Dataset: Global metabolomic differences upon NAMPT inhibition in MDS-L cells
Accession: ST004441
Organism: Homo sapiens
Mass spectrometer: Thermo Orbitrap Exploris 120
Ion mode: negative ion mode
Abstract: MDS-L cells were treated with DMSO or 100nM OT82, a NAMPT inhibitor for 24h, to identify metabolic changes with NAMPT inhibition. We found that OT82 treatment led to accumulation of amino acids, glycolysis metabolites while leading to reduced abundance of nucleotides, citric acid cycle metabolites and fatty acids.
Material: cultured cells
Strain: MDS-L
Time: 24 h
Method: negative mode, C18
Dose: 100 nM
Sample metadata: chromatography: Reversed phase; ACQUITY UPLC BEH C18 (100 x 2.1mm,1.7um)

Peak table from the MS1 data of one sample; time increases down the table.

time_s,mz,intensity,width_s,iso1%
53,384.951,1.3e5,3,-
53,330.943,1.2e5,3,-
53,248.939,1.1e5,4,-
53,502.936,8.8e4,3,-
53,104.954,8.4e4,4,-
53,454.930,8.2e4,3,-
53,300.953,8.1e4,4,-
53,368.919,5.7e4,4,-
53,288.932,5.1e4,4,-
53,422.948,4.8e4,3,-
53,283.961,2.7e4,2,-
53,558.903,2.6e4,2,-
53,102.957,2.7e5,5,-
53,304.940,1.6e5,5,-
53,352.945,1.4e5,4,-
53,302.948,1.1e5,4,-
53,426.935,7.5e4,3,-
53,306.956,7.2e4,3,-
53,218.950,5.7e4,5,-
53,100.934,5.6e4,2,-
53,412.920,4.9e4,3,-
53,540.913,4.5e4,2,-
53,490.915,3.5e4,2,-
53,384.966,3.1e4,2,-
53,68.002,3.1e4,6,-
53,406.917,2.8e4,4,-
53,488.920,2.7e4,3,-
53,264.953,2.6e4,4,-
53,224.952,2.5e4,3,-
54,354.961,1.7e5,4,-
54,222.937,1.7e5,6,-
54,94.981,1.2e5,9,-
54,182.989,1.1e5,8,-
54,180.067,8.5e4,3,-
54,164.978,8.2e4,4,-
54,156.965,6.0e4,6,-
54,172.958,4.3e4,3,-
54,340.945,3.8e4,2,-
54,296.919,3.4e4,2,-
54,460.925,3.2e4,4,-
54,326.909,3.0e4,5,-
54,354.904,2.6e4,3,-
54,357.969,2.5e4,5,-
54,272.958,1.7e5,4,-
54,270.942,1.7e5,4,-
54,344.932,7.9e4,4,-
54,420.933,7.9e4,4,-
54,370.935,4.7e4,4,-
54,206.929,4.2e4,5,-
54,294.094,3.5e4,2,-
54,82.030,3.1e4,2,-
54,392.938,7.6e4,3,-
54,338.930,6.8e4,4,-
54,228.932,6.7e4,5,-
54,286.916,6.6e4,5,-
54,244.963,5.7e4,4,-
54,320.914,5.6e4,5,-
54,398.981,5.4e4,5,-
54,252.083,4.5e4,2,-
54,256.927,4.4e4,5,-
54,458.910,4.2e4,2,-
54,162.893,3.8e4,46,-
54,330.917,3.8e4,4,-
54,236.931,3.6e4,5,-
54,306.919,3.3e4,3,-
54,436.907,3.0e4,3,-
54,422.919,3.0e4,3,-
54,274.887,2.8e4,5,-
54,408.912,2.6e4,3,-
54,220.945,1.4e5,5,-
54,162.960,1.3e5,5,-
54,190.955,1.2e5,5,-
54,258.913,6.7e4,8,-
54,290.924,6.0e4,5,-
54,76.959,5.2e4,7,-
54,188.939,4.9e4,4,-
54,410.904,4.6e4,3,-
54,170.080,4.5e4,2,-
54,378.922,4.1e4,3,-
54,180.952,4.0e4,5,-
54,158.939,4.0e4,2,-
54,178.934,4.0e4,4,-
54,146.962,3.8e4,9,-
54,188.046,3.5e4,2,-
54,160.936,3.5e4,2,-
54,246.898,3.1e4,3,-
54,220.914,2.8e4,6,-
54,122.968,2.8e4,5,-
54,143.034,2.8e4,2,-
55,100.986,1.4e5,7,-
55,262.929,8.7e4,4,-
55,310.935,8.4e4,5,-
55,240.947,7.6e4,5,-
55,71.014,4.5e4,2,-
55,208.921,4.2e4,5,-
55,376.907,3.5e4,5,-
55,264.926,3.4e4,4,-
55,280.895,3.1e4,4,-
55,198.963,3.0e4,4,-
55,97.041,1.1e5,7,-
55,176.984,7.0e4,6,-
55,244.906,3.5e4,5,-
55,186.939,3.4e4,9,-
55,248.914,2.8e4,4,-
55,74.962,1.3e5,8,-
55,180.926,8.5e4,5,-
55,118.952,7.1e4,9,-
55,182.923,3.0e4,5,-
55,78.959,3.2e5,20,-
55,154.928,1.0e5,11,-
55,238.910,5.5e4,7,-
55,318.974,4.2e4,29,-
55,278.903,2.9e4,4,-
55,98.967,2.7e4,12,-
56,109.041,5.8e4,4,-
56,136.962,7.2e4,9,-
56,80.002,4.2e4,58,-
57,156.925,3.6e4,10,-
57,194.947,3.6e4,15,-
57,94.030,3.4e4,8,-
58,216.928,5.6e4,12,-
58,198.918,2.8e4,11,-
58,96.922,2.5e4,12,-
58,147.959,1.5e5,3,-
59,92.928,1.9e5,14,-
59,127.040,3.7e4,11,-
60,194.906,3.3e5,14,-
60,94.925,1.2e5,19,-
60,209.046,3.2e4,2,-
61,129.056,1.3e5,12,-
61,97.041,1.1e5,8,-
61,135.895,4.7e4,16,-
61,136.892,1.3e5,16,-
61,176.984,4.1e4,10,-
61,176.936,3.0e4,10,-
62,117.929,1.1e5,10,12
62,118.970,1.2e5,13,-
62,94.981,9.1e4,2,-
62,307.112,8.9e4,3,19
63,109.041,9.5e4,7,-
63,115.051,1.2e5,15,-
63,164.072,1.1e5,4,-
63,96.960,1.0e5,14,-
63,121.030,9.4e4,3,-
63,195.906,4.8e4,14,-
65,202.026,4.3e4,12,-
65,124.040,6.3e4,11,-
65,283.029,3.3e4,12,-
65,159.015,2.9e4,9,-
66,89.024,1.2e5,22,-
66,127.040,3.2e4,2,-
66,201.026,3.1e5,14,-
66,109.041,7.8e4,3,-
66,187.010,1.1e5,14,7
67,211.929,5.1e4,35,-
67,164.072,1.7e5,14,-
67,97.041,1.0e5,3,-
67,174.947,4.3e4,36,-
67,68.014,2.0e5,35,-
67,120.032,1.2e5,6,-
67,113.036,7.6e4,19,-
67,92.025,6.1e4,49,-
67,203.023,5.1e4,14,-
67,91.030,4.4e4,16,-
67,127.040,3.4e4,2,-
67,94.030,3.1e4,5,-
67,107.025,2.7e4,15,-
67,86.025,1.2e5,17,-
68,112.986,1.6e5,3,-
68,92.928,1.5e5,9,-
68,121.030,9.5e4,5,-
69,126.905,6.9e4,18,-
69,136.052,3.2e4,11,-
69,109.041,7.1e4,3,-
69,65.015,6.8e4,43,-
70,127.040,2.7e4,1,-
70,210.931,5.6e4,21,-
70,284.990,3.3e4,21,-
70,129.019,2.6e4,28,-
70,213.908,5.9e4,33,-
70,96.960,1.1e5,7,-
70,299.006,6.1e4,19,-
70,101.036,3.1e4,31,-
70,118.016,2.7e4,3,-
71,124.040,7.1e4,5,-
71,85.004,7.8e4,17,-
71,127.040,2.9e4,2,-
71,140.035,2.6e4,55,-
72,112.986,1.4e5,7,-
72,176.950,6.2e4,10,-
72,178.966,3.0e4,9,-
72,94.030,3.0e4,2,-
72,240.968,2.9e4,25,-
72,174.955,1.3e5,13,-
72,235.979,9.3e4,50,-
72,102.020,4.3e4,49,-
72,160.893,2.9e4,41,-
72,369.925,2.5e4,42,-
73,109.041,7.5e4,2,-
73,86.025,1.4e5,4,-
73,97.041,1.1e5,6,-
73,192.965,4.7e4,14,-
73,174.992,1.3e5,26,-
73,121.030,9.7e4,7,-
73,214.906,2.8e4,14,-
74,109.041,7.9e4,4,-
74,127.040,3.6e4,4,-
74,193.963,6.9e4,44,-
74,87.020,4.1e4,55,-
75,188.972,5.7e4,29,-
75,126.905,8.2e4,14,-
75,124.040,6.3e4,3,-
75,212.910,6.2e4,27,-
75,160.977,4.3e4,24,-
75,254.959,2.5e4,14,-
75,202.987,3.1e5,29,7
75,118.927,4.1e4,36,-
76,96.960,1.1e5,5,-
76,92.928,9.9e4,5,-
76,147.019,3.0e4,55,-
76,72.009,1.0e5,37,-
76,176.950,5.5e4,12,-
77,127.040,3.3e4,2,-
77,110.036,3.0e4,30,-
77,96.960,1.1e5,2,-
77,94.030,3.3e4,12,-
78,121.030,9.7e4,3,-
78,115.051,1.6e5,46,-
78,85.004,1.0e5,10,-
78,113.036,8.4e4,18,-
79,99.020,7.4e4,58,-
79,82.030,4.5e4,53,-
79,97.041,1.1e5,9,-
79,96.960,1.1e5,2,-
79,84.009,3.8e4,51,-
79,132.924,3.7e4,45,-
80,72.993,5.0e4,6,-
80,178.966,2.7e4,12,-
81,109.041,7.2e4,5,-
81,174.955,1.4e5,21,-
81,86.025,1.3e5,7,-
81,312.823,1.5e5,55,-
81,96.960,1.2e5,5,-
82,78.959,1.4e5,7,-
82,112.986,1.2e5,11,-
83,74.025,2.6e5,71,-
83,121.030,9.4e4,5,-
83,124.040,7.3e4,8,-
84,192.965,5.1e4,26,-
84,121.030,9.2e4,2,-
85,86.025,1.2e5,1,-
85,97.041,1.0e5,1,-
85,114.934,6.6e4,41,-
85,118.016,3.4e4,13,-
86,86.025,1.3e5,3,-
86,89.024,1.1e5,3,-
86,126.905,7.7e4,25,-
86,73.041,2.8e4,42,-
86,97.041,1.1e5,3,-
86,121.030,8.8e4,4,-
87,85.004,9.4e4,25,-
87,117.929,1.4e5,25,-
87,94.981,1.0e5,29,-
88,118.016,2.6e4,3,-
88,94.030,3.3e4,12,-
89,86.025,1.3e5,2,-
89,96.960,1.0e5,15,-
91,86.025,1.3e5,3,-
91,78.959,1.1e5,3,-
91,93.021,1.1e5,3,-
91,121.030,1.0e5,2,-
91,84.991,6.0e4,2,-
91,89.024,1.0e5,2,-
92,109.041,5.7e4,2,-
92,271.940,7.1e4,49,-
93,93.021,1.1e5,12,-
93,124.040,7.9e4,7,-
93,113.036,8.6e4,5,-
94,97.041,1.1e5,6,-
94,121.030,9.4e4,3,-
94,112.986,1.2e5,7,-
94,109.041,5.8e4,3,-
95,78.959,8.6e4,8,-
95,121.030,9.8e4,4,-
96,112.986,1.2e5,1,-
96,69.009,7.2e4,48,-
96,109.041,6.5e4,1,-
97,118.016,2.8e4,2,-
97,178.966,2.6e4,10,-
97,94.925,7.0e4,11,-
97,92.928,9.9e4,23,-
98,89.024,1.2e5,7,-
98,116.035,7.3e4,47,-
98,109.041,5.9e4,2,-
98,103.004,5.0e4,33,-
99,86.025,1.2e5,2,-
100,109.041,6.4e4,2,-
100,118.016,3.1e4,4,-
100,236.977,1.1e5,51,-
100,97.041,9.9e4,2,-
100,117.019,7.8e4,42,-
100,124.040,7.4e4,2,-
100,121.030,9.6e4,3,-
101,127.040,4.1e4,26,-
101,218.958,4.0e4,48,-
102,113.036,9.2e4,14,-
102,75.009,2.8e5,16,-
102,68.014,1.7e5,19,-
102,97.041,1.1e5,2,-
102,109.041,7.6e4,2,-
102,176.970,7.3e4,50,-
102,88.004,3.1e4,15,-
102,114.020,5.5e4,55,-
102,137.036,2.9e4,10,-
103,84.991,7.7e4,8,-
103,143.991,3.0e4,10,-
103,86.025,1.3e5,8,-
103,282.084,5.3e4,1,-
104,266.090,2.2e5,1,9
104,245.103,1.0e5,2,-
104,199.007,6.5e4,1,-
104,194.906,1.8e5,7,-
104,317.977,1.4e5,12,-
104,95.025,6.7e4,61,-
104,182.046,4.7e4,1,-
104,289.945,4.0e4,8,-
104,385.964,2.5e4,6,-
104,109.041,8.5e4,4,-
104,178.966,3.2e4,11,-
104,134.047,2.0e5,2,-
104,326.111,1.0e5,1,-
104,312.095,7.7e4,1,-
104,178.027,6.1e4,1,-
104,186.114,4.1e4,1,-
104,163.953,3.8e4,20,-
104,207.051,3.1e4,18,-
105,247.119,1.6e5,1,-
105,302.066,9.1e4,1,-
105,229.108,8.5e4,2,-
105,125.036,4.3e4,6,-
105,304.959,3.0e4,6,-
105,277.060,2.6e5,1,-
105,310.116,2.4e5,1,-
105,287.089,1.2e5,1,-
105,301.104,1.1e5,1,-
105,296.100,1.0e5,1,-
105,201.113,1.0e5,2,-
105,101.061,8.6e4,61,-
105,286.071,8.1e4,1,-
105,279.057,7.6e4,1,-
105,291.007,4.2e4,7,-
105,304.079,4.0e4,1,-
105,137.024,3.2e4,2,-
105,273.098,1.4e5,1,-
105,375.166,1.1e5,1,-
105,130.965,5.5e4,44,-
105,143.021,3.6e4,7,-
105,384.966,3.4e4,6,-
105,239.093,3.2e4,2,-
105,163.040,3.0e4,3,-
105,165.019,2.9e4,2,-
105,285.098,2.9e4,4,-
105,315.109,2.7e4,3,-
105,316.979,1.0e5,12,-
105,135.045,7.0e4,4,-
105,179.035,5.9e4,1,-
105,305.023,4.0e4,6,-
105,237.971,3.2e4,11,-
105,398.982,2.6e4,5,-
106,177.968,3.3e5,49,-
106,220.960,2.2e5,46,-
106,85.030,1.9e5,1,-
106,174.955,1.7e5,15,-
106,303.961,9.3e4,12,-
106,151.043,8.3e4,2,-
106,318.974,4.8e4,9,-
106,288.948,2.5e4,9,-
106,222.956,8.6e4,47,-
106,185.028,6.9e4,1,-
106,249.985,3.1e4,36,-
106,221.958,2.9e5,48,7
106,176.950,6.7e4,18,-
106,151.077,4.6e4,1,-
106,177.040,4.1e4,11,-
106,162.056,3.1e4,55,-
106,194.989,2.8e4,4,-
107,124.040,9.3e4,16,-
107,302.963,7.4e4,14,-
107,151.040,3.9e4,2,-
107,201.026,1.5e5,7,-
107,207.012,1.4e5,1,-
107,106.041,1.3e5,5,-
107,182.010,5.3e4,1,-
107,256.155,4.6e4,1,-
107,207.942,4.4e4,17,-
107,360.239,4.0e4,1,-
107,287.150,2.3e5,2,-
107,209.095,1.6e5,1,-
107,225.161,1.4e5,2,-
107,231.124,7.7e4,2,-
